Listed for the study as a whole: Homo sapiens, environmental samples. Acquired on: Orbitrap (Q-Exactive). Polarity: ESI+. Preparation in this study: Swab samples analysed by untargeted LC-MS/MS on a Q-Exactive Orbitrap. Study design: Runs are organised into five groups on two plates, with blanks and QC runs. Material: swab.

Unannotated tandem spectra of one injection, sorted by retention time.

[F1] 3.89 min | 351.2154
81.0704 <99> / 85.0653 <88> / 93.0704 <97> / 95.0860 <100> / 99.0445 <153> / 107.0858 <132> / 109.0651 <109> / 109.1016 <78> / 111.0807 <79> / 119.0858 <82> / 121.1027 <92> / 123.0806 <138> / 125.0962 <113> / 133.1013 <79> / 135.0805 <95> / 149.0961 <96> / 153.0910 <86> / 165.0908 <98> / 167.1068 <85> / 209.1169 <101> / 333.2108 <98> / 351.2142 <999>

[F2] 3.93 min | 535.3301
93.0702 <33> / 95.0496 <32> / 95.0860 <27> / 99.0444 <34> / 107.0858 <45> / 109.0653 <35> / 123.0805 <36> / 125.0962 <71> / 137.0597 <54> / 149.0961 <29> / 165.0907 <27> / 167.0698 <31> / 227.1274 <65> / 251.1254 <37> / 309.1667 <50> / 335.1818 <34> / 373.1859 <27> / 379.2080 <27> / 419.2433 <43> / 477.2843 <54> / 517.3179 <45> / 535.3277 <999>

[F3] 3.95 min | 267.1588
81.0704 <288> / 85.0653 <250> / 93.0703 <313> / 95.0495 <217> / 95.0860 <367> / 97.0652 <261> / 99.0444 <500> / 99.0808 <264> / 107.0858 <350> / 109.0287 <230> / 109.0651 <277> / 111.0444 <401> / 111.0806 <258> / 119.0857 <221> / 121.1013 <263> / 123.0805 <271> / 149.0960 <217> / 191.1067 <250> / 209.1172 <462> / 231.1376 <322> / 249.1520 <437> / 267.1567 <999>

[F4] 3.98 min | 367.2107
81.0705 <229> / 93.0704 <292> / 95.0496 <227> / 95.0860 <275> / 99.0444 <711> / 107.0859 <390> / 109.0651 <275> / 109.1015 <212> / 111.0807 <193> / 119.0858 <217> / 121.1014 <221> / 123.0806 <315> / 125.0961 <230> / 133.1011 <211> / 145.1011 <186> / 149.0961 <250> / 151.1117 <178> / 165.0908 <178> / 205.1224 <259> / 223.1327 <208> / 349.2005 <228> / 367.2082 <999>

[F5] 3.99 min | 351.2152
81.0704 <67> / 85.0653 <55> / 93.0704 <87> / 95.0495 <59> / 95.0859 <98> / 99.0444 <104> / 107.0859 <87> / 109.0650 <89> / 109.1015 <52> / 111.0807 <54> / 119.0856 <61> / 121.1014 <66> / 123.0806 <89> / 125.0962 <79> / 133.1012 <54> / 135.0803 <61> / 145.1010 <57> / 149.0960 <63> / 163.1115 <62> / 183.1017 <61> / 333.2103 <59> / 351.2141 <999>

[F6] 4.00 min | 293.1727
81.0704 <446> / 93.0703 <574> / 95.0860 <562> / 99.0444 <679> / 99.0808 <481> / 105.0703 <368> / 107.0858 <601> / 109.0651 <416> / 109.1015 <378> / 111.0808 <410> / 119.0857 <404> / 121.1013 <375> / 123.0418 <621> / 123.0806 <624> / 125.0962 <427> / 127.1119 <421> / 133.1012 <423> / 135.0805 <367> / 145.1012 <339> / 147.1167 <487> / 149.0961 <393> / 293.1770 <999>

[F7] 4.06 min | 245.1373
79.0548 <113> / 81.0706 <97> / 83.0861 <248> / 93.0702 <73> / 95.0859 <61> / 97.0651 <60> / 97.1016 <745> / 98.1050 <75> / 107.0858 <256> / 109.1015 <93> / 115.0755 <142> / 121.1011 <61> / 124.0871 <296> / 125.0962 <999> / 126.0994 <93> / 135.0805 <128> / 145.1011 <55> / 153.0911 <99> / 171.1017 <158> / 189.1120 <815> / 190.1152 <106> / 227.1270 <181>

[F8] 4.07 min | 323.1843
81.0705 <557> / 93.0703 <662> / 95.0497 <495> / 95.0859 <704> / 97.0652 <455> / 99.0445 <596> / 99.0808 <536> / 107.0858 <975> / 109.0651 <685> / 109.1014 <417> / 111.0808 <500> / 119.0855 <415> / 121.1014 <422> / 123.0806 <602> / 125.0962 <526> / 133.1012 <441> / 135.0804 <555> / 137.0961 <450> / 149.0960 <456> / 153.0908 <757> / 167.1066 <629> / 323.1880 <999>

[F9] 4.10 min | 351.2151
81.0705 <48> / 85.0653 <34> / 93.0704 <51> / 95.0496 <35> / 95.0860 <70> / 99.0445 <65> / 107.0858 <58> / 109.0651 <55> / 109.1015 <48> / 111.0805 <31> / 119.0858 <33> / 121.1014 <37> / 123.0806 <50> / 125.0963 <50> / 133.1012 <36> / 135.0805 <34> / 137.0960 <29> / 149.0963 <37> / 151.1117 <36> / 167.1066 <30> / 333.2106 <47> / 351.2140 <999>

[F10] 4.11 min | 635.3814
81.0705 <92> / 83.0497 <100> / 93.0703 <86> / 95.0496 <98> / 95.0859 <92> / 97.0651 <89> / 99.0444 <85> / 107.0858 <122> / 109.0650 <85> / 119.0855 <82> / 123.0808 <101> / 125.0963 <202> / 133.1011 <82> / 139.0755 <100> / 149.0962 <81> / 153.0908 <94> / 189.1130 <102> / 227.1271 <179> / 245.1369 <82> / 251.1254 <91> / 419.2413 <88> / 635.3779 <999>

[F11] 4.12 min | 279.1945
81.0704 <533> / 91.0547 <428> / 93.0704 <360> / 95.0860 <519> / 99.0445 <328> / 99.0808 <328> / 105.0702 <542> / 107.0859 <553> / 109.0651 <911> / 111.0819 <326> / 119.0857 <360> / 121.1012 <332> / 123.0806 <401> / 125.0962 <618> / 127.1119 <348> / 133.1012 <421> / 135.0804 <297> / 151.1116 <346> / 155.1065 <299> / 175.1117 <397> / 233.1331 <315> / 279.1982 <999>

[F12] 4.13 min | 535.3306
81.0705 <42> / 93.0703 <53> / 95.0859 <47> / 97.0651 <41> / 99.0445 <55> / 107.0859 <62> / 109.0652 <42> / 109.1018 <41> / 111.0807 <44> / 121.1014 <42> / 123.0806 <50> / 125.0963 <96> / 135.0802 <43> / 137.0599 <58> / 227.1270 <53> / 335.1829 <66> / 379.2083 <44> / 393.2260 <46> / 419.2412 <45> / 477.2846 <70> / 517.3181 <48> / 535.3281 <999>

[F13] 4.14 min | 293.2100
81.0705 <518> / 93.0704 <677> / 95.0496 <717> / 95.0860 <641> / 99.0445 <439> / 99.0809 <515> / 105.0702 <440> / 107.0859 <861> / 109.0650 <427> / 109.1015 <569> / 119.0857 <452> / 121.1013 <454> / 123.0806 <646> / 125.0962 <449> / 127.1118 <713> / 133.1012 <470> / 135.1168 <357> / 147.1168 <408> / 149.0961 <528> / 151.1118 <999> / 155.1067 <481> / 275.2047 <495>

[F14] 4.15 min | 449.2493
81.0705 <527> / 93.0704 <601> / 95.0497 <570> / 95.0860 <620> / 99.0444 <736> / 107.0858 <694> / 109.0651 <551> / 109.1017 <514> / 119.0858 <433> / 123.0806 <647> / 125.0961 <999> / 135.0804 <515> / 137.0597 <450> / 165.0909 <615> / 189.1144 <475> / 191.1050 <491> / 193.1203 <840> / 227.1272 <873> / 249.1466 <479> / 351.2149 <779> / 415.2352 <450> / 433.2593 <443>

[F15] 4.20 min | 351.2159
81.0705 <128> / 85.0653 <81> / 93.0704 <166> / 95.0497 <97> / 95.0860 <147> / 99.0444 <136> / 107.0858 <165> / 109.0651 <122> / 109.1015 <128> / 111.0807 <109> / 119.0857 <111> / 121.1014 <102> / 123.0806 <128> / 125.0963 <129> / 133.1013 <85> / 135.0805 <87> / 149.0959 <88> / 151.1116 <81> / 165.0908 <117> / 167.1067 <81> / 333.2107 <96> / 351.2144 <999>

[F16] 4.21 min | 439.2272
81.0705 <145> / 93.0703 <181> / 95.0495 <173> / 95.0860 <230> / 99.0445 <145> / 107.0859 <172> / 109.0651 <136> / 109.1013 <116> / 111.0807 <116> / 119.0857 <103> / 121.1013 <107> / 123.0805 <120> / 125.0962 <198> / 131.0856 <93> / 133.1013 <108> / 135.0805 <116> / 149.0960 <163> / 163.1117 <113> / 211.0941 <96> / 213.1115 <121> / 227.1271 <143> / 439.2281 <999>

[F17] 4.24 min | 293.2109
81.0704 <419> / 93.0703 <450> / 95.0495 <434> / 95.0860 <504> / 99.0808 <495> / 105.0701 <342> / 107.0859 <477> / 109.1015 <350> / 119.0857 <371> / 121.1013 <349> / 123.0807 <341> / 125.0962 <330> / 127.1119 <344> / 133.1011 <396> / 147.1168 <362> / 149.0960 <519> / 151.1117 <663> / 165.1276 <304> / 177.0545 <310> / 211.0753 <412> / 275.2000 <999> / 277.1476 <319>

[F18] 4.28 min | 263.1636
81.0705 <259> / 93.0703 <262> / 95.0496 <398> / 95.0859 <188> / 99.0445 <640> / 107.0495 <260> / 107.0859 <328> / 109.0651 <298> / 119.0857 <210> / 121.1013 <242> / 123.0442 <336> / 123.0806 <171> / 133.0648 <385> / 133.1011 <220> / 135.0803 <223> / 145.1014 <219> / 151.0754 <674> / 163.1117 <999> / 175.0755 <207> / 193.0858 <936> / 205.1220 <346> / 263.1674 <604>

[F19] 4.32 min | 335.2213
81.0705 <65> / 85.0653 <48> / 93.0703 <67> / 95.0859 <80> / 99.0444 <55> / 101.0601 <45> / 105.0703 <45> / 107.0857 <82> / 109.0651 <62> / 109.1014 <48> / 111.0443 <65> / 119.0856 <62> / 121.1014 <52> / 123.0806 <59> / 125.0961 <69> / 127.0754 <49> / 129.0546 <46> / 133.1012 <45> / 135.1169 <48> / 151.1117 <64> / 317.2143 <65> / 335.2247 <999>

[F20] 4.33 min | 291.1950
81.0704 <708> / 83.0496 <465> / 93.0703 <815> / 95.0859 <665> / 99.0444 <987> / 99.0808 <496> / 105.0702 <578> / 107.0858 <956> / 109.0650 <680> / 111.0805 <469> / 119.0856 <652> / 121.1013 <619> / 123.0805 <715> / 125.0961 <472> / 133.1011 <547> / 135.0803 <760> / 145.1010 <524> / 147.1168 <469> / 149.0959 <662> / 151.1116 <507> / 273.1888 <602> / 275.2046 <999>

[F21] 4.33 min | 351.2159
81.0705 <279> / 85.0653 <179> / 93.0704 <502> / 95.0495 <224> / 95.0860 <351> / 97.0654 <175> / 99.0444 <294> / 99.0808 <199> / 107.0858 <326> / 109.0651 <296> / 109.1014 <199> / 111.0806 <218> / 119.0855 <213> / 121.1013 <241> / 123.0806 <273> / 125.0961 <237> / 133.1012 <201> / 151.1115 <227> / 163.1117 <181> / 179.1071 <167> / 333.2114 <201> / 351.2142 <999>

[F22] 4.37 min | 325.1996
81.0704 <813> / 83.0498 <636> / 93.0704 <806> / 95.0496 <544> / 95.0860 <999> / 97.0652 <582> / 99.0445 <740> / 99.0808 <569> / 107.0858 <897> / 109.0651 <732> / 109.1015 <580> / 111.0808 <601> / 121.1015 <568> / 123.0806 <670> / 125.0963 <652> / 135.0806 <524> / 137.0960 <591> / 149.0961 <516> / 163.1116 <520> / 289.1841 <676> / 307.1949 <594> / 325.2042 <569>

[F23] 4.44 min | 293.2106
81.0705 <778> / 93.0703 <999> / 95.0860 <902> / 99.0445 <632> / 99.0808 <676> / 107.0859 <992> / 109.0651 <514> / 109.1014 <553> / 111.0807 <528> / 119.0857 <569> / 121.1014 <660> / 123.0418 <512> / 123.0806 <608> / 125.0962 <920> / 133.1012 <611> / 149.0962 <561> / 151.1117 <725> / 209.1171 <496> / 275.2046 <470> / 277.1841 <456> / 277.2202 <724> / 293.2145 <777>

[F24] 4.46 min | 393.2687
81.0705 <469> / 93.0703 <707> / 95.0859 <590> / 99.0445 <872> / 107.0858 <744> / 109.0651 <762> / 109.1015 <460> / 119.0858 <484> / 123.0807 <603> / 125.0962 <999> / 127.0755 <428> / 127.1119 <628> / 135.0806 <504> / 149.0233 <717> / 149.0960 <593> / 150.0267 <511> / 153.0911 <429> / 163.1116 <594> / 165.0910 <464> / 205.1221 <681> / 223.1322 <530> / 393.2685 <722>

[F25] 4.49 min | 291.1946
81.0705 <834> / 93.0703 <999> / 95.0495 <597> / 95.0860 <857> / 99.0444 <629> / 105.0702 <564> / 107.0858 <944> / 109.0650 <720> / 109.1016 <549> / 119.0856 <759> / 121.1013 <774> / 123.0806 <681> / 125.0961 <786> / 133.1012 <712> / 135.0804 <950> / 145.1010 <605> / 147.1168 <554> / 149.0960 <657> / 151.1115 <618> / 163.1115 <599> / 273.1841 <813> / 275.2047 <915>

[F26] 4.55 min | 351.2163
81.0704 <219> / 93.0703 <254> / 95.0859 <233> / 99.0444 <157> / 99.0808 <253> / 105.0703 <113> / 107.0858 <212> / 109.0650 <153> / 109.1014 <155> / 111.0819 <126> / 119.0871 <130> / 121.1013 <151> / 123.0806 <177> / 125.0961 <156> / 133.1012 <126> / 147.1167 <115> / 151.1117 <117> / 155.0702 <137> / 163.1116 <121> / 291.1927 <123> / 333.2109 <131> / 351.2143 <999>

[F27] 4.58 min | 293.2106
79.0548 <308> / 81.0704 <480> / 93.0703 <444> / 95.0496 <460> / 95.0859 <406> / 105.0702 <352> / 107.0495 <371> / 107.0858 <684> / 109.1015 <346> / 119.0857 <347> / 121.1013 <423> / 123.0806 <272> / 125.0961 <550> / 133.1012 <382> / 137.0960 <337> / 145.1011 <252> / 147.1167 <349> / 149.0960 <560> / 151.1117 <452> / 163.1117 <290> / 275.2002 <999> / 276.2037 <265>

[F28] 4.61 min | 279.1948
81.0704 <817> / 93.0704 <557> / 95.0860 <999> / 97.0653 <353> / 99.0809 <474> / 105.0702 <416> / 107.0859 <663> / 109.0651 <551> / 109.1015 <682> / 111.0808 <346> / 111.1171 <453> / 119.0856 <347> / 121.1013 <538> / 123.0806 <345> / 125.0598 <799> / 127.1118 <494> / 133.1011 <378> / 135.1169 <486> / 149.1324 <350> / 165.0931 <331> / 183.1039 <304> / 261.1885 <381>

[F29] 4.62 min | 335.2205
81.0705 <167> / 85.0653 <117> / 93.0704 <162> / 95.0860 <194> / 99.0445 <92> / 99.0808 <112> / 105.0703 <92> / 107.0858 <190> / 109.0650 <114> / 109.1015 <132> / 119.0857 <103> / 121.1013 <134> / 123.0807 <152> / 125.0962 <248> / 133.1012 <139> / 147.1168 <93> / 149.0961 <104> / 151.1118 <143> / 159.1170 <94> / 173.1346 <105> / 317.2156 <125> / 335.2188 <999>

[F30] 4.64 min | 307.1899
81.0704 <365> / 83.0861 <397> / 93.0703 <858> / 95.0860 <447> / 105.0702 <297> / 107.0859 <666> / 109.1014 <363> / 119.0857 <446> / 121.1013 <356> / 123.0807 <298> / 125.0962 <309> / 127.1118 <577> / 133.1012 <323> / 135.0804 <820> / 145.1011 <327> / 147.1167 <839> / 153.0909 <646> / 189.1271 <427> / 207.1380 <394> / 289.2205 <499> / 291.1997 <338> / 307.1943 <999>

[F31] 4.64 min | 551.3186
81.0705 <274> / 93.0703 <319> / 95.0496 <262> / 95.0860 <437> / 99.0444 <265> / 107.0859 <441> / 109.0650 <271> / 109.1013 <274> / 119.0858 <269> / 121.1014 <246> / 123.0806 <281> / 125.0963 <461> / 133.1012 <226> / 135.0805 <251> / 149.0960 <240> / 163.1113 <235> / 165.0906 <263> / 191.1055 <264> / 193.1231 <241> / 227.1309 <286> / 309.1669 <219> / 551.3137 <999>

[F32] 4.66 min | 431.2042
107.0859 <30> / 111.0444 <32> / 129.0547 <31> / 133.0649 <999> / 134.0681 <113> / 151.0753 <30> / 297.1329 <43>

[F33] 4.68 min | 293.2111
81.0705 <708> / 93.0704 <703> / 95.0496 <536> / 95.0860 <789> / 99.0809 <605> / 105.0703 <437> / 107.0859 <804> / 109.1015 <514> / 119.0857 <519> / 121.1014 <572> / 123.0806 <448> / 125.0963 <592> / 133.1013 <658> / 137.0961 <487> / 147.1167 <429> / 149.0961 <478> / 151.1118 <999> / 163.1117 <619> / 195.1016 <470> / 275.2047 <690> / 277.2201 <441> / 293.2153 <824>

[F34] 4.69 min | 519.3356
81.0704 <59> / 83.0497 <36> / 93.0704 <63> / 95.0497 <43> / 95.0860 <78> / 97.0653 <40> / 97.1015 <36> / 99.0444 <44> / 105.0702 <40> / 107.0859 <90> / 109.0651 <55> / 109.1015 <56> / 111.0805 <40> / 119.0860 <43> / 121.1014 <54> / 123.0806 <52> / 125.0962 <92> / 133.1012 <37> / 135.0804 <46> / 149.0961 <50> / 153.0910 <43> / 519.3342 <999>

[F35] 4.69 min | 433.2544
81.0705 <65> / 93.0703 <70> / 95.0496 <61> / 95.0860 <79> / 97.0652 <53> / 97.1016 <56> / 99.0444 <74> / 107.0859 <93> / 109.0651 <58> / 109.1015 <71> / 111.0810 <50> / 119.0858 <66> / 121.1013 <54> / 123.0808 <70> / 125.0963 <105> / 133.0647 <57> / 135.0803 <55> / 146.9817 <51> / 149.0963 <55> / 155.0683 <59> / 189.1143 <49> / 433.2568 <999>

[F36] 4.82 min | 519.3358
81.0705 <63> / 83.0497 <40> / 93.0702 <65> / 95.0497 <43> / 95.0860 <93> / 97.0654 <38> / 99.0443 <46> / 107.0859 <94> / 109.0650 <43> / 109.1015 <74> / 119.0856 <50> / 121.1014 <57> / 123.0806 <52> / 125.0961 <88> / 133.1013 <45> / 135.0801 <43> / 137.0960 <40> / 145.1012 <44> / 147.1168 <37> / 149.0959 <51> / 161.0960 <42> / 519.3323 <999>

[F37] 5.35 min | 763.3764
146.9817 <183> / 203.0442 <36> / 221.0548 <60> / 321.1432 <185> / 365.1354 <100> / 421.2321 <999> / 422.2354 <228>

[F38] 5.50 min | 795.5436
81.0705 <7> / 89.0601 <5> / 93.0704 <5> / 95.0859 <9> / 107.0858 <9> / 109.1014 <9> / 121.1013 <6> / 125.0961 <9> / 133.1014 <6> / 184.0728 <7> / 227.1303 <6> / 795.5433 <999>

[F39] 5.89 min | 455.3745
79.0548 <358> / 81.0705 <799> / 83.0861 <539> / 85.0654 <156> / 85.1017 <265> / 93.0702 <240> / 95.0860 <744> / 97.1016 <999> / 107.0859 <487> / 109.1014 <430> / 111.0807 <723> / 121.1014 <203> / 123.1169 <244> / 125.0962 <667> / 133.1013 <140> / 137.1325 <183> / 163.1115 <235> / 181.1224 <278> / 199.1327 <238> / 239.2359 <171> / 401.2233 <177> / 455.3778 <939>

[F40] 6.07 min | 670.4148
89.0602 <57> / 545.4019 <999> / 546.4052 <358> / 547.4076 <37> / 589.4277 <227> / 590.4313 <169> / 591.4331 <46>

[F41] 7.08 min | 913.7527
81.0710 <245> / 83.0866 <101> / 87.0450 <155> / 95.0869 <129> / 99.0815 <130> / 115.0770 <343> / 117.0915 <527> / 121.1025 <112> / 175.1351 <245> / 309.2820 <106> / 447.3519 <102> / 489.4039 <105> / 599.5062 <121> / 615.5005 <244> / 671.5302 <120> / 759.6243 <124> / 770.6425 <114> / 811.6401 <829> / 812.6376 <436> / 895.7513 <103> / 896.7447 <126> / 913.7493 <999>

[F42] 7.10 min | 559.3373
95.0506 <48> / 127.0215 <51> / 128.9230 <76> / 149.0981 <47> / 183.0839 <52> / 188.9797 <34> / 204.9544 <71> / 222.9445 <48> / 222.9645 <752> / 223.9665 <56> / 224.9642 <66> / 261.0208 <41> / 279.0271 <999> / 280.0298 <137> / 281.0232 <74> / 335.0894 <129> / 447.3560 <32>

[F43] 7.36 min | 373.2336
90.9772 <796> / 138.1043 <41> / 210.2320 <30> / 270.7614 <43> / 327.1928 <81> / 327.2267 <999> / 328.2362 <297> / 345.1588 <34>

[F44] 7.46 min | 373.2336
78.9803 <34> / 90.9772 <652> / 112.0881 <39> / 149.0843 <33> / 167.9955 <31> / 327.1927 <66> / 327.2267 <999> / 328.2362 <245>

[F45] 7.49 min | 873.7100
79.0554 <37> / 81.0710 <62> / 95.0870 <142> / 99.0811 <37> / 107.0868 <45> / 109.1028 <30> / 117.0923 <49> / 121.1023 <44> / 135.1181 <45> / 166.0583 <35> / 175.1345 <51> / 187.9458 <31> / 343.9424 <29> / 551.4424 <29> / 571.4752 <41> / 573.5012 <35> / 593.4658 <55> / 595.4784 <64> / 597.4878 <48> / 619.4736 <33> / 620.4841 <34> / 873.7222 <999>

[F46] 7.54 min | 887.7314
83.0867 <84> / 95.0868 <123> / 99.0817 <79> / 115.0764 <79> / 117.0926 <110> / 175.1343 <93> / 181.0493 <308> / 195.1006 <88> / 253.0703 <162> / 377.2727 <231> / 449.2970 <268> / 461.3594 <654> / 462.3710 <100> / 573.4966 <232> / 645.5175 <236> / 715.5950 <247> / 716.5950 <84> / 745.6038 <104> / 785.6341 <77> / 869.7371 <219> / 870.7354 <100> / 887.7286 <999>

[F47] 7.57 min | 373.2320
90.9772 <739> / 327.2270 <999> / 328.2293 <346> / 329.2485 <40> / 373.2370 <255>

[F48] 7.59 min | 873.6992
79.0555 <62> / 81.0712 <167> / 83.0866 <46> / 93.0711 <61> / 95.0870 <144> / 95.9944 <22> / 98.1311 <24> / 107.0866 <41> / 109.1025 <43> / 117.0010 <24> / 117.0924 <29> / 121.1022 <53> / 135.1182 <99> / 152.9510 <26> / 166.9681 <25> / 566.2161 <30> / 571.4724 <37> / 573.4999 <32> / 595.4777 <104> / 597.4945 <50> / 619.4830 <122> / 873.7030 <999>

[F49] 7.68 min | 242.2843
90.9783 <164> / 107.9686 <492> / 110.0731 <162> / 120.0576 <118> / 134.0714 <168> / 135.0689 <112> / 136.0887 <113> / 137.0840 <93> / 142.1611 <245> / 159.0690 <113> / 161.0847 <848> / 163.1000 <108> / 175.0980 <162> / 179.0928 <236> / 184.2088 <97> / 186.2248 <150> / 200.0964 <126> / 201.1166 <112> / 202.1122 <999> / 203.1177 <103> / 220.1232 <597> / 226.1845 <235>

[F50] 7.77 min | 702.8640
90.9781 <375> / 158.9640 <454> / 226.9205 <35> / 226.9304 <56> / 226.9513 <999> / 227.9543 <37> / 294.9386 <67> / 362.9261 <174> / 430.9136 <58>

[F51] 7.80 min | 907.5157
79.0557 <52> / 81.0347 <77> / 83.0503 <56> / 91.0556 <46> / 95.0502 <56> / 97.1022 <52> / 106.0646 <42> / 145.1020 <48> / 184.0750 <87> / 203.0542 <63> / 283.0240 <736> / 286.9930 <67> / 576.1064 <72> / 629.4865 <211> / 647.4850 <999> / 648.4928 <349> / 786.0547 <56> / 790.0391 <53> / 858.3384 <224> / 907.5079 <366>

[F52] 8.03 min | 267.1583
81.0709 <70> / 84.9608 <59> / 95.0867 <58> / 99.0457 <137> / 107.0867 <86> / 121.1026 <49> / 173.0983 <54> / 191.1095 <67> / 202.8976 <103> / 209.1202 <188> / 210.9259 <48> / 216.8909 <586> / 220.8873 <88> / 220.9095 <386> / 231.1416 <110> / 234.9011 <301> / 238.9198 <56> / 243.8929 <61> / 244.8859 <999> / 245.8908 <174> / 249.1511 <63> / 267.1567 <689>

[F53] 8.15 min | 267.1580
81.0711 <56> / 95.0868 <48> / 99.0456 <137> / 109.0658 <60> / 123.0816 <47> / 125.0611 <45> / 149.0978 <118> / 167.1083 <47> / 191.1085 <65> / 192.9132 <49> / 209.1202 <172> / 210.9234 <44> / 216.8907 <498> / 217.8935 <54> / 220.9095 <138> / 231.1399 <58> / 234.9017 <288> / 243.8934 <120> / 244.8855 <999> / 245.8870 <102> / 249.1522 <154> / 267.1563 <875>

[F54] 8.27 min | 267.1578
93.0712 <66> / 95.0865 <49> / 99.0455 <164> / 99.0817 <58> / 121.1029 <46> / 123.0815 <72> / 145.1026 <52> / 149.0978 <43> / 191.1090 <66> / 207.1409 <49> / 209.1204 <161> / 215.8974 <57> / 216.8907 <576> / 217.8940 <56> / 220.8884 <51> / 220.9093 <148> / 231.1411 <62> / 234.9014 <352> / 244.8856 <999> / 245.8895 <120> / 249.1523 <158> / 267.1564 <877>

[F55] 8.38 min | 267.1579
84.9610 <46> / 95.0867 <64> / 99.0456 <160> / 107.0868 <52> / 121.1027 <65> / 123.0820 <61> / 149.0975 <60> / 163.1134 <52> / 167.1086 <61> / 191.1087 <46> / 197.0140 <48> / 209.1204 <181> / 215.8974 <48> / 216.8909 <544> / 217.8936 <57> / 220.9093 <50> / 231.1404 <58> / 234.9014 <430> / 244.8856 <999> / 245.8894 <80> / 249.1510 <140> / 267.1562 <920>

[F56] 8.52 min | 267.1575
81.0711 <68> / 85.0658 <60> / 95.0866 <67> / 99.0455 <169> / 107.0868 <64> / 109.0662 <56> / 123.0823 <53> / 125.0613 <54> / 149.0975 <65> / 167.1082 <53> / 173.0973 <54> / 192.9139 <53> / 209.1191 <93> / 216.8905 <604> / 220.9070 <59> / 234.9011 <342> / 243.8932 <64> / 244.8860 <976> / 245.0500 <55> / 245.8899 <147> / 249.1518 <254> / 267.1566 <999>

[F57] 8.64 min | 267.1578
93.0711 <76> / 97.0662 <54> / 99.0450 <126> / 109.0658 <61> / 123.0815 <84> / 125.0609 <55> / 145.1026 <58> / 171.1176 <50> / 189.1291 <58> / 191.1088 <143> / 192.9133 <60> / 209.1198 <207> / 216.8944 <504> / 217.8929 <51> / 220.9098 <68> / 231.1410 <50> / 234.9056 <259> / 243.8930 <71> / 244.8855 <999> / 245.8894 <163> / 249.1523 <204> / 267.1564 <988>

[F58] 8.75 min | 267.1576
95.0503 <53> / 95.0870 <44> / 97.0662 <48> / 99.0452 <66> / 121.1024 <71> / 123.0815 <55> / 125.0609 <65> / 139.0763 <48> / 149.0976 <53> / 171.1183 <46> / 188.8977 <48> / 189.1296 <55> / 209.1195 <143> / 216.8912 <408> / 220.9088 <68> / 231.1411 <49> / 234.9049 <211> / 244.8898 <729> / 245.0144 <43> / 245.8876 <49> / 249.1501 <76> / 267.1563 <999>

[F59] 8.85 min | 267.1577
81.0711 <85> / 93.0709 <64> / 95.0504 <41> / 99.0452 <147> / 105.0715 <46> / 107.0866 <65> / 109.0661 <55> / 125.0606 <43> / 125.0972 <43> / 127.0766 <45> / 135.0822 <49> / 145.0660 <37> / 197.0160 <46> / 207.0163 <38> / 209.1197 <191> / 216.8914 <285> / 220.9079 <47> / 234.9051 <169> / 244.8861 <679> / 245.8904 <58> / 249.1517 <142> / 267.1564 <999>

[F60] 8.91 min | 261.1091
84.9610 <450> / 155.8353 <112> / 170.0289 <118> / 205.1254 <119> / 237.9085 <999> / 254.9940 <132>

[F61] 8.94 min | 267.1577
81.0709 <61> / 95.0867 <93> / 97.0659 <50> / 99.0455 <195> / 107.0868 <87> / 109.1027 <52> / 121.1022 <67> / 123.0824 <55> / 139.0773 <52> / 149.0978 <58> / 167.1089 <78> / 173.0976 <62> / 189.1286 <53> / 209.1191 <89> / 216.8944 <512> / 220.9076 <52> / 231.1412 <72> / 234.9060 <208> / 244.8857 <775> / 245.8894 <77> / 249.1512 <161> / 267.1562 <999>
